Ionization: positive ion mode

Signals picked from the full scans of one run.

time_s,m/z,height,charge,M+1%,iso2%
1065,570.472,1.5e1,-,-,-
1065,490.446,1.2e1,-,-,-
1065,703.707,9.2e0,-,-,-
1065,540.555,3.4e1,-,-,-
1065,623.628,2.1e1,-,-,-
1065,541.545,1.5e1,-,-,-
1065,545.483,1.5e1,-,-,-
1066,273.176,3.7e1,-,-,-
1066,548.525,2.9e1,-,-,-
1066,550.542,3.5e1,-,-,-
1066,616.586,3.2e1,-,-,-
1066,510.504,2.4e1,-,-,-
1066,147.935,1.4e1,-,-,-
1066,406.346,1.3e1,-,-,-
1068,527.854,3.6e1,-,-,-
1069,625.654,2.6e1,-,-,-
1069,716.613,2.2e1,-,-,-
1069,478.723,2.3e1,-,-,-
1070,244.889,3.4e1,-,-,-
1070,124.962,3.1e1,-,-,-
1071,147.970,3.5e1,-,-,-
1072,446.712,2.5e1,-,-,-
1073,139.925,1.4e1,-,-,-
1074,664.587,8.1e0,-,-,-
1074,187.963,2.6e1,-,-,-
1074,391.790,2.0e1,-,-,-
1074,236.948,9.1e0,-,-,-
1075,117.936,2.6e1,-,-,-
1075,201.011,3.3e1,-,-,-
1075,480.714,1.3e1,-,-,-
1075,110.959,5.2e0,-,-,-
1076,126.968,2.8e1,-,-,-
1076,127.966,1.6e1,-,-,-
1076,137.991,2.5e1,-,-,-
1076,146.981,2.5e1,-,-,-
1076,288.913,1.2e1,-,-,-
1076,108.961,1.1e1,-,-,-
1077,263.874,3.6e1,-,-,-
1077,256.898,2.6e1,-,-,-
1077,180.993,1.8e1,-,-,-
